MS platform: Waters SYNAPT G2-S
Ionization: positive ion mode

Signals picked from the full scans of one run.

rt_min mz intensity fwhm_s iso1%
4.94 274.883 1.4e2 7 -
4.94 414.266 1.3e2 9 -
4.94 132.979 1.2e2 18 -
4.94 224.927 1.1e2 8 -
4.94 242.924 1.1e2 14 -
4.94 237.946 1.1e2 12 -
4.94 239.162 9.1e1 12 -
4.95 180.974 2.4e2 9 -
4.95 258.951 1.4e2 16 -
4.95 228.876 1.1e2 14 -
4.97 140.964 2.1e2 75 -
4.97 195.121 1.5e2 14 -
4.97 212.937 1.4e2 12 -
4.97 216.929 1.3e2 16 -
4.97 150.973 8.8e1 12 -
4.99 140.961 2.6e2 5 -
4.99 220.905 1.3e2 24 -
4.99 246.109 1.1e2 52 -
5.00 198.917 2.2e2 27 -
5.00 194.927 1.7e2 9 -
5.00 186.892 1.4e2 14 -
5.00 159.013 1.4e2 124 -
5.00 153.003 1.4e2 90 -
5.00 251.122 1.0e2 8 -
5.00 138.934 1.0e2 8 -
5.03 172.986 2.2e2 39 -
5.03 174.900 2.0e2 26 -
5.03 139.962 1.4e2 20 -
5.03 185.911 1.4e2 17 -
5.03 178.132 1.4e2 13 -
5.03 256.899 1.3e2 7 -
5.03 172.973 1.3e2 21 -
5.03 288.925 1.2e2 9 -
5.05 183.095 2.4e2 21 -
5.05 232.907 1.2e2 19 -
5.05 226.925 1.2e2 16 -
5.05 171.100 1.1e2 27 -
5.05 157.961 9.8e1 18 -
5.05 177.956 8.8e1 5 -
5.07 282.220 2.0e2 12 -
5.07 176.980 1.7e2 35 -
5.07 191.144 1.5e2 8 -
5.07 235.168 1.4e2 34 -
5.07 245.865 1.2e2 53 -
5.08 240.888 1.5e2 7 -
5.08 242.921 1.4e2 7 -
5.08 238.942 1.4e2 29 -
5.08 186.185 1.2e2 10 -
5.08 169.925 1.2e2 55 -
5.08 180.925 1.1e2 8 -
5.08 176.946 1.1e2 16 -
5.08 194.941 1.0e2 11 -
5.08 278.835 9.3e1 20 -
5.08 300.875 9.1e1 11 -
5.08 258.151 8.8e1 20 -
5.10 189.988 2.3e2 24 -
5.10 230.929 1.8e2 46 -
5.10 203.053 1.6e2 44 -
5.10 171.014 1.6e2 13 -
5.10 136.939 1.5e2 8 -
5.10 176.988 1.3e2 25 -
5.10 188.950 1.3e2 13 -
5.10 215.930 1.2e2 8 -
5.10 140.981 1.2e2 9 -
5.10 371.103 1.0e2 12 -
5.12 196.132 2.1e2 11 -
5.12 185.005 1.8e2 11 -
5.12 180.907 1.7e2 7 -
5.12 160.974 1.3e2 14 -
5.12 256.888 1.2e2 74 -
5.12 216.924 1.2e2 37 -
5.12 211.939 1.2e2 18 -
5.12 166.930 1.1e2 20 -
5.12 167.928 9.2e1 22 -
5.12 158.927 9.0e1 16 -
5.13 355.068 1.4e2 53 -
5.13 250.922 1.3e2 6 -
5.15 272.879 2.0e2 16 -
5.15 198.920 1.8e2 10 -
5.15 182.962 1.7e2 17 -
5.15 136.922 1.7e2 14 -
5.15 155.154 1.4e2 102 -
5.15 233.184 1.1e2 8 -
5.15 213.933 1.0e2 21 -
5.15 290.890 9.8e1 7 -
5.15 226.897 9.4e1 10 -
5.18 193.130 3.0e2 17 -
5.18 414.269 2.0e2 61 -
5.18 173.132 1.2e2 17 -
5.18 204.899 1.1e2 7 -
5.18 211.917 9.3e1 15 -
5.18 268.921 9.2e1 13 -
5.20 246.863 3.3e2 13 -
5.20 100.112 2.0e2 20 -
5.20 266.134 1.6e2 61 -
5.20 246.886 1.1e2 9 -
5.21 141.071 1.8e2 36 -
5.21 236.947 1.6e2 49 -
5.21 185.937 1.4e2 8 -
5.21 195.124 1.1e2 11 -
